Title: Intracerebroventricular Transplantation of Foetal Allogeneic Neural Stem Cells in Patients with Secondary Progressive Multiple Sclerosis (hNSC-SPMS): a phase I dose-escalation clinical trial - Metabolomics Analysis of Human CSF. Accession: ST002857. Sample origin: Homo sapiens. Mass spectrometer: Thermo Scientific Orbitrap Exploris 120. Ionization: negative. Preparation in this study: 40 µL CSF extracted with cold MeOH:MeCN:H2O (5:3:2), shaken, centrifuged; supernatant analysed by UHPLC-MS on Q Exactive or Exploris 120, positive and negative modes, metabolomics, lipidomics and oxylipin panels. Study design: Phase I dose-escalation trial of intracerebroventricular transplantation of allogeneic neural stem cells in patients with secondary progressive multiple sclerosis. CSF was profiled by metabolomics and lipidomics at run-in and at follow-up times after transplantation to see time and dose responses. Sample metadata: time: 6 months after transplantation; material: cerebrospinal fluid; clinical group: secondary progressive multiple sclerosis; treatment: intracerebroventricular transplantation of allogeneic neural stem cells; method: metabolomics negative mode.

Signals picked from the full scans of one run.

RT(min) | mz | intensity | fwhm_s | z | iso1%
1.94 | 358.9932 | 1.3e5 | 2 | - | -
1.94 | 593.1223 | 1.2e5 | 10 | - | -
1.94 | 273.0751 | 1.1e5 | 9 | - | -
1.94 | 335.0212 | 1.0e5 | 6 | - | -
1.95 | 279.0126 | 9.2e5 | 1 | - | -
1.95 | 291.0158 | 9.2e5 | 2 | - | -
1.95 | 300.0256 | 7.7e5 | 2 | - | -
1.95 | 181.0358 | 5.1e5 | 1 | - | -
1.95 | 447.0641 | 4.9e5 | 2 | - | -
1.95 | 323.1066 | 3.8e5 | 1 | - | -
1.95 | 144.0455 | 3.2e5 | 2 | - | -
1.95 | 269.0337 | 2.6e5 | 2 | - | -
1.95 | 306.0307 | 1.9e5 | 2 | - | -
1.95 | 169.0870 | 1.6e5 | 2 | - | -
1.95 | 74.9900 | 1.4e5 | 2 | - | -
1.95 | 227.2016 | 1.4e5 | 9 | - | -
1.95 | 259.0827 | 1.4e5 | 1 | - | -
1.95 | 73.0295 | 1.3e5 | 69 | - | -
1.95 | 155.0714 | 1.3e5 | 5 | - | -
1.95 | 163.8403 | 1.1e5 | 3 | - | -
1.95 | 282.9947 | 9.4e4 | 2 | - | -
1.95 | 162.1037 | 8.5e4 | 5 | - | -
1.95 | 199.1704 | 8.1e4 | 4 | - | -
1.95 | 208.9842 | 7.4e4 | 7 | - | -
1.95 | 118.9695 | 6.8e4 | 11 | - | -
1.95 | 126.9647 | 7.2e5 | 6 | - | -
1.95 | 226.0071 | 6.4e5 | 1 | - | -
1.95 | 359.0655 | 4.9e5 | 8 | - | -
1.95 | 278.0151 | 3.4e5 | 2 | - | -
1.95 | 120.0316 | 3.2e5 | 21 | - | -
1.95 | 329.1971 | 3.1e5 | 2 | - | -
1.95 | 227.0219 | 2.9e5 | 2 | - | -
1.95 | 115.0401 | 1.7e5 | 39 | - | -
1.95 | 136.8618 | 1.1e5 | 3 | - | -
1.95 | 96.9602 | 8.6e4 | 2 | - | -
1.95 | 641.0908 | 8.3e4 | 3 | - | -
1.95 | 111.0452 | 7.0e4 | 2 | - | -
1.96 | 385.1540 | 9.5e5 | 1 | - | -
1.96 | 207.1058 | 9.2e5 | 11 | - | -
1.96 | 222.1211 | 7.8e5 | 11 | - | -
1.96 | 601.3231 | 4.9e5 | 1 | 1 | 32
1.96 | 321.1743 | 2.3e5 | 1 | - | -
1.96 | 295.0859 | 1.5e5 | 9 | - | -
1.96 | 238.0980 | 1.2e5 | 8 | - | -
1.96 | 208.1055 | 7.2e4 | 4 | - | -
1.96 | 275.1688 | 6.7e4 | 2 | - | -
1.96 | 473.4031 | 1.3e6 | 1 | 1 | 23
1.96 | 449.3124 | 4.6e5 | 1 | - | -
1.96 | 201.0664 | 3.5e5 | 1 | - | -
1.96 | 323.1686 | 2.2e5 | 2 | - | -
1.96 | 183.1005 | 2.1e5 | 1 | - | -
1.96 | 381.2135 | 2.1e5 | 1 | - | -
1.96 | 271.1552 | 1.8e5 | 2 | - | -
1.96 | 401.2181 | 8.6e4 | 4 | - | -
1.96 | 215.0328 | 8.2e4 | 6 | - | -
1.96 | 201.1496 | 1.5e5 | 2 | - | -
1.97 | 283.1039 | 2.8e5 | 11 | - | -
1.97 | 421.2232 | 2.8e5 | 1 | - | -
1.97 | 150.9888 | 2.7e5 | 1 | - | -
1.97 | 103.9567 | 1.7e5 | 9 | - | -
1.97 | 235.0648 | 1.5e5 | 1 | - | -
1.97 | 303.0570 | 1.3e5 | 2 | - | -
1.97 | 171.8316 | 9.9e4 | 3 | - | -
1.97 | 351.1611 | 9.5e4 | 1 | - | -
1.97 | 301.0601 | 1.0e6 | 1 | - | -
1.97 | 379.1561 | 4.7e5 | 1 | 1 | 15
1.97 | 393.1716 | 4.7e5 | 2 | - | -
1.97 | 369.1272 | 3.5e5 | 1 | - | -
1.97 | 226.9869 | 2.6e5 | 1 | - | -
1.97 | 138.0197 | 2.4e5 | 3 | - | -
1.97 | 396.1463 | 1.9e5 | 1 | - | -
1.97 | 149.9447 | 1.9e5 | 10 | - | -
1.97 | 256.1919 | 1.7e5 | 1 | - | -
1.97 | 371.1244 | 1.5e5 | 1 | - | -
1.97 | 411.0939 | 1.4e5 | 1 | - | -
1.97 | 302.0594 | 1.3e5 | 3 | - | -
1.97 | 395.1509 | 1.2e5 | 1 | - | -
1.97 | 329.1757 | 1.2e5 | 1 | - | -
1.97 | 183.0125 | 1.1e5 | 2 | - | -
1.97 | 212.1292 | 1.1e5 | 1 | - | -
1.97 | 451.0866 | 7.9e4 | 1 | - | -
1.98 | 299.0265 | 9.3e5 | 1 | - | -
1.98 | 226.0616 | 3.3e5 | 1 | - | -
1.98 | 521.1372 | 2.6e5 | 18 | - | -
1.98 | 141.0921 | 2.4e5 | 1 | - | -
1.98 | 227.0588 | 2.2e5 | 1 | - | -
1.98 | 300.0258 | 1.6e5 | 1 | - | -
1.98 | 223.1253 | 1.2e5 | 11 | - | -
1.98 | 223.0202 | 9.6e4 | 4 | - | -
1.98 | 112.0517 | 7.9e4 | 10 | - | -
1.98 | 594.1228 | 7.7e4 | 8 | - | -
1.98 | 161.1003 | 9.1e5 | 9 | - | -
1.98 | 297.1196 | 4.7e5 | 10 | - | -
1.98 | 313.1145 | 2.0e5 | 9 | - | -
1.98 | 329.2333 | 1.2e5 | 2 | - | -
1.98 | 297.2071 | 1.1e5 | 1 | - | -
1.98 | 261.0805 | 1.1e5 | 3 | - | -
1.98 | 216.8304 | 1.0e5 | 5 | - | -
1.99 | 237.0984 | 9.9e5 | 10 | - | -
1.99 | 168.0302 | 3.4e5 | 2 | - | -
